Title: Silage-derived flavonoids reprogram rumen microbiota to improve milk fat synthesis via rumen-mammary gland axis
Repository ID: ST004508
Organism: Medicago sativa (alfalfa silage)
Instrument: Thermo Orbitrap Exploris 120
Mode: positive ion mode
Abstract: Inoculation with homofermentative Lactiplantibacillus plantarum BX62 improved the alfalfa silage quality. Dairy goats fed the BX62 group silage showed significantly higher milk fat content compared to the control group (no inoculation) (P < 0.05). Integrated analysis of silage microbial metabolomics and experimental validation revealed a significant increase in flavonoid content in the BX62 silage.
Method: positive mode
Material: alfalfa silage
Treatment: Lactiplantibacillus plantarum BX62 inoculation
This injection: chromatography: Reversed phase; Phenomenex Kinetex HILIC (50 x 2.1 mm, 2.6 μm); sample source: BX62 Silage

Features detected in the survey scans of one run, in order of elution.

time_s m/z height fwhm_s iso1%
322 477.4099 2.1e6 3 -
322 295.2260 2.0e6 6 -
322 474.3790 1.8e6 2 -
322 589.5170 1.6e6 4 55
322 342.3355 1.5e6 3 -
322 344.3513 1.5e6 2 -
322 519.4030 1.3e6 3 -
322 436.3991 7.9e6 3 27
322 441.3544 5.5e6 2 26
322 711.3531 5.1e6 3 49
322 277.2158 4.9e6 4 19
322 872.8064 2.3e6 3 68
322 996.7949 1.7e6 3 49
322 309.2059 1.4e6 4 -
322 547.2692 1.4e6 3 -
322 616.4941 1.4e6 4 -
322 462.4149 1.3e6 3 -
323 471.3830 5.2e6 2 39
323 585.4871 4.8e6 4 41
323 311.2952 4.1e6 2 25
323 73.9226 1.9e6 4 -
323 371.3148 1.6e6 3 -
323 425.3778 1.5e6 6 -
323 384.3470 1.5e6 2 -
323 764.6064 1.3e6 4 -
323 791.4363 6.2e6 3 50
323 505.4255 5.9e6 4 31
323 275.2001 5.7e6 5 22
323 469.3675 4.3e6 3 36
323 860.6659 3.4e6 3 43
323 691.3855 3.2e6 3 41
323 291.1948 3.0e6 4 25
323 730.5365 2.8e6 17 57
323 619.6133 2.5e6 2 39
323 432.3459 1.6e6 2 -
323 547.4343 1.4e6 2 -
323 843.6376 1.3e6 2 -
324 377.3046 7.6e6 3 24
324 596.1829 4.3e6 2 37
324 595.1764 3.6e6 2 -
324 634.5763 3.3e6 4 48
324 756.5577 2.9e6 8 60
324 679.3481 2.5e6 4 42
324 360.3255 2.5e6 2 28
324 189.0906 2.4e6 5 -
324 592.4949 1.6e6 3 47
324 457.3306 1.6e6 10 33
324 632.5598 1.5e6 6 -
324 527.3904 1.4e6 2 -
324 235.1689 1.3e6 6 -
324 560.5034 8.4e6 7 39
324 365.3410 3.8e6 3 24
324 607.5279 3.6e6 5 45
324 658.6340 1.8e6 2 -
324 816.6397 4.0e6 3 45
324 420.4044 3.5e6 3 23
324 549.4518 3.4e6 3 25
324 328.2843 2.5e6 4 24
324 415.3568 1.9e6 3 -
324 531.4398 1.8e6 4 35
324 799.6125 1.6e6 3 -
324 397.3286 1.5e6 3 -
324 392.3733 1.5e6 2 -
324 821.5945 1.3e6 2 -
325 375.3465 3.6e6 3 26
325 503.3360 1.6e6 13 -
325 611.4673 5.7e6 3 41
325 411.3618 3.4e6 9 30
325 777.4208 2.6e6 3 50
325 319.2992 1.8e6 3 -
325 558.4880 1.3e6 5 -
326 772.6139 4.5e6 3 48
326 627.4619 2.7e6 4 49
326 368.3155 2.6e6 4 29
326 393.3510 1.9e6 3 -
326 755.5852 1.6e6 3 -
326 75.0397 1.6e6 1 -
326 777.5753 1.5e6 7 49
326 377.3198 1.7e6 3 34
326 523.4353 1.9e6 3 37
326 883.6434 1.3e6 3 62
326 73.7063 1.3e6 1 -
327 351.2678 9.0e6 2 28
327 550.4164 7.4e6 6 -
327 728.5870 5.2e6 3 39
327 575.4667 4.6e6 3 40
327 473.3174 3.1e6 3 32
327 75.0400 2.8e6 2 -
327 805.4885 1.4e6 3 69
327 711.5578 1.9e6 3 35
327 533.4145 1.4e6 5 46
327 398.3625 1.3e6 3 -
327 428.3155 7.1e6 4 30
327 73.7067 2.6e6 2 -
327 314.2684 1.9e6 4 26
328 441.3933 2.5e6 4 26
328 353.3409 1.8e6 3 -
328 508.4361 1.7e6 3 36
328 803.4364 1.7e6 5 65
328 557.4558 6.1e6 3 37
328 684.5612 5.7e6 3 43
328 599.5022 4.5e6 14 -
328 479.3722 3.6e6 3 35
328 689.5095 3.0e6 6 37
328 573.4512 2.8e6 4 48
328 667.5344 2.4e6 3 44
328 891.5254 1.8e6 3 58
328 382.3310 1.6e6 3 -
328 598.4833 1.5e6 4 -
328 98.3957 1.4e6 4 -
328 712.5944 1.4e6 3 44
329 596.5247 6.4e6 3 37
329 625.3169 4.1e6 3 44
329 582.4879 2.4e6 3 41
329 740.5214 2.2e6 4 39
329 643.4928 1.6e6 4 48
329 416.3635 1.2e6 4 37
329 377.2833 7.0e6 3 29
329 475.3777 5.1e6 3 32
329 489.3938 1.3e6 3 34
329 711.4949 8.4e6 12 45
329 685.4797 6.9e6 12 41
329 713.5088 2.8e6 11 -
329 715.5245 2.4e6 11 49
329 413.3780 2.2e6 3 28
329 415.3567 2.2e6 3 -
329 601.5169 2.1e6 10 -
329 395.3672 1.3e6 3 -
329 428.2834 1.2e6 4 -
329 376.2757 1.2e6 3 -
330 577.3170 6.7e6 3 40
330 640.5357 4.8e6 3 45
330 731.4162 4.7e6 3 52
330 661.5396 2.6e6 4 56
330 623.5076 2.3e6 2 40
330 645.4911 1.9e6 3 42
330 324.3257 1.8e6 3 -
330 668.5694 1.6e6 3 38
330 396.3469 4.3e6 3 25
330 714.5083 2.3e6 5 -
331 407.3669 7.0e6 3 37
331 399.3620 1.3e6 4 29
331 901.5473 1.2e6 5 67
331 419.3151 3.7e6 4 27
331 540.4984 2.2e6 3 36
331 602.5150 2.1e6 5 -
331 358.2949 1.8e6 3 24
331 501.2843 1.6e6 10 -
331 596.5077 4.7e6 2 44
331 579.4838 2.2e6 3 38
331 601.4644 1.7e6 2 36
331 624.5409 1.7e6 3 52
331 73.8290 1.5e6 2 -
331 435.3465 1.2e6 3 -
332 683.5238 6.5e6 4 52
332 717.5295 4.3e6 2 50
332 817.4527 3.5e6 3 55
332 607.2911 4.2e6 4 45
332 685.4356 1.5e6 7 42
332 73.7177 6.7e6 2 -
333 577.4823 7.8e6 4 38
333 293.2107 7.5e6 9 20
333 552.4826 3.6e6 3 35
333 613.4831 3.2e6 4 42
333 535.4565 2.2e6 3 37
333 557.4362 2.1e6 3 32
333 701.5364 2.0e6 4 49
333 944.7242 1.6e6 5 60
333 551.4658 1.5e6 4 -
333 680.4801 1.4e6 6 43
333 443.2941 5.8e6 3 47
333 580.5144 2.1e6 3 54
333 629.4775 1.9e6 3 43
334 73.7177 7.4e6 1 -
334 778.5148 4.3e6 6 69
334 73.8292 3.6e6 3 -
334 219.1740 3.1e6 8 16
334 736.5418 2.7e6 7 49
334 841.4880 2.5e6 3 55
334 750.5584 1.5e6 7 47
334 764.5725 1.4e6 6 53
334 826.5364 1.7e6 4 58
334 794.5453 1.3e6 5 57
334 803.5482 4.5e6 5 52
334 1094.8284 1.7e6 2 78
335 508.4567 3.3e6 3 29
335 491.4300 2.9e6 3 31
335 513.4123 2.4e6 3 28
335 536.4878 2.1e6 3 40
335 432.3830 3.8e6 3 29
336 570.5090 7.6e6 5 43
336 111.1998 2.3e6 2 -
336 869.4838 2.2e6 7 -
336 111.3113 1.5e6 2 -
336 552.4999 1.3e6 7 -
337 560.5033 1.9e6 5 35
337 583.4724 1.8e6 4 42
337 499.2684 1.3e6 7 -
337 321.3149 5.4e6 3 24
337 75.0758 4.4e6 2 -
337 649.6600 3.0e6 3 49
337 492.4620 2.4e6 3 32
337 75.1873 2.0e6 2 -
337 464.4307 1.7e6 3 39
337 447.4038 4.1e6 3 27
337 1024.8283 3.1e6 4 66
337 587.4668 3.0e6 4 47
337 603.4617 2.3e6 3 41
337 1022.8131 1.9e6 4 60
337 800.7119 1.4e6 3 61
338 347.2577 4.1e6 15 23
338 559.4707 3.5e6 9 -
338 575.4670 2.0e6 4 41
338 703.3847 7.0e6 3 46
338 903.5617 5.4e6 5 56
338 580.5298 1.7e6 7 -
338 1048.8276 1.5e6 5 71
338 542.4199 1.3e6 3 -
338 404.3154 6.4e6 5 30
338 677.3692 3.7e6 3 43
338 887.5662 3.0e6 5 62
338 871.5722 1.9e6 23 65
338 571.4720 1.7e6 5 46
339 683.5239 6.6e6 4 47
339 538.5186 6.2e6 4 40
339 747.6062 4.7e6 6 65
339 505.3881 3.7e6 4 31
339 487.3775 2.8e6 3 31
339 598.5400 2.6e6 3 32
339 477.3935 2.0e6 4 36
339 691.3850 1.8e6 3 45
339 560.4746 1.3e6 9 -
339 537.5349 4.1e6 4 25
339 729.4003 2.4e6 4 52
339 761.5864 2.3e6 16 61
339 765.6148 1.6e6 10 75
339 783.5519 1.6e6 10 -
339 622.5395 1.3e6 8 -
340 404.2826 3.4e6 4 26
340 779.5954 2.2e6 8 74
340 745.5914 2.2e6 14 -
340 764.6080 1.6e6 13 -
340 639.6069 1.3e6 2 47
340 617.3484 6.0e6 4 44
340 463.3778 3.6e6 7 32
340 557.6018 3.4e6 2 43
340 538.4829 1.8e6 3 38
340 575.6123 1.7e6 3 49
340 403.3777 1.5e6 3 -
340 604.5303 5.6e6 4 38
340 624.5558 2.1e6 6 29
340 465.3938 2.0e6 3 33
340 583.5297 1.8e6 4 34
340 519.4038 1.8e6 3 36
341 305.2471 3.6e6 9 20
341 447.3134 3.0e6 4 26
341 584.4870 1.4e6 2 -
341 685.5368 2.9e6 4 40
341 719.5447 2.3e6 3 50
341 561.4875 2.2e6 7 52
341 416.3073 1.3e6 3 -
342 685.4807 9.1e6 12 -
342 573.4876 8.5e6 13 -
342 605.3483 5.4e6 3 40
342 577.5168 3.6e6 13 41
342 713.5103 3.6e6 7 -
342 489.3935 2.2e6 4 35
342 391.3567 2.0e6 3 -
342 549.4878 1.9e6 13 45
342 602.5202 1.3e6 13 -
342 711.4956 8.7e6 12 -
342 599.5028 5.1e6 13 -
342 569.2945 3.4e6 3 41
342 715.5264 3.0e6 12 44
343 576.5066 6.8e6 13 -
343 553.4385 3.8e6 7 35
343 686.4839 3.5e6 12 -
343 574.4913 3.4e6 13 -
343 689.5065 2.3e6 12 36
343 613.4826 7.2e6 3 44
343 712.4981 4.0e6 13 -
343 603.4982 3.0e6 4 40
343 714.5142 1.5e6 14 -
344 552.4319 5.0e6 6 -
344 601.5183 2.7e6 13 -
344 603.5345 2.6e6 12 -
344 461.3989 2.4e6 3 30
344 600.5051 2.3e6 14 -
344 763.6008 2.1e6 14 -
344 562.5193 2.1e6 10 36
344 746.5969 1.6e6 13 -
344 413.3776 5.2e6 5 33
345 751.4600 1.3e6 5 52
345 589.4827 8.0e6 5 44
346 449.3412 5.0e6 4 32
346 605.4776 3.6e6 5 43
346 585.4874 2.6e6 5 38
346 88.0754 2.1e6 40 -
346 587.4671 1.7e6 5 45
346 726.4273 1.4e6 4 49
346 398.3626 1.4e6 5 28
346 633.3467 1.3e6 3 44
347 144.1017 4.8e6 19 -
347 449.3985 2.2e6 4 32
347 650.5353 2.1e6 8 50
347 352.3571 2.3e6 3 26
347 684.4532 1.9e6 5 -
347 427.3934 1.7e6 5 34
347 433.3674 4.4e6 5 31
347 615.4979 3.1e6 8 42
347 591.4982 2.9e6 5 42
347 331.0809 2.7e6 16 -
347 698.4704 1.6e6 5 36
347 597.4878 1.4e6 6 50
348 527.4668 6.1e6 4 37
348 415.3569 2.6e6 5 -
348 509.4563 2.2e6 4 35
348 416.3634 1.7e6 5 -
349 503.3365 1.4e6 7 -
349 391.3568 1.8e6 4 28
349 100.0754 1.6e6 16 -
349 287.0547 1.5e6 9 19
350 705.4008 4.4e6 5 47
350 572.5255 1.4e6 7 41
350 79.0210 2.3e6 14 -
351 758.5682 3.4e6 7 48
351 730.5376 7.3e6 6 43
351 596.5251 1.6e6 5 36
351 636.5562 1.3e6 8 42
352 732.5530 9.2e6 5 43
352 756.5542 4.7e6 5 44
352 760.5834 2.5e6 6 -
352 728.5220 2.4e6 8 47
352 419.3518 1.5e6 5 33
352 696.5758 1.2e6 5 46
352 660.5562 3.2e6 5 38
352 704.5219 2.0e6 5 44
352 702.5071 1.4e6 6 44
352 648.5559 1.4e6 11 43
352 132.1017 5.3e6 11 6
352 274.2738 2.7e6 10 17
352 86.0962 1.7e6 11 -
353 118.0860 2.3e6 12 -
353 256.2633 6.7e6 4 18
353 563.5509 2.3e6 3 49
353 324.2893 2.0e6 5 23
353 265.2523 1.8e6 2 18
354 621.3070 6.9e6 3 39
354 607.2918 4.9e6 3 41
354 632.5253 3.9e6 6 43
354 709.4776 3.1e6 4 38
354 919.3926 2.2e6 6 55
354 609.2705 2.1e6 2 43
354 707.4620 1.9e6 4 43
354 263.2367 1.8e6 4 23
354 142.1224 1.8e6 7 -
354 733.4777 1.5e6 5 54
354 914.4374 1.5e6 5 44
354 300.2894 1.4e6 5 21
354 607.2558 1.4e6 2 45
354 302.3051 1.4e6 7 -
354 318.3002 1.6e6 8 19
355 309.2786 1.3e6 5 -
355 637.4804 6.5e6 4 45
355 577.5006 1.5e6 4 19
356 338.2665 2.8e6 3 19
357 653.4533 1.4e6 4 36
358 515.0079 5.6e6 3 14
358 103.0865 3.8e6 2 -
358 597.0111 2.6e6 3 19
358 99.0551 2.3e6 2 -
358 76.0392 1.7e6 2 -
358 679.0142 1.4e6 3 -
358 87.0915 1.3e6 2 -
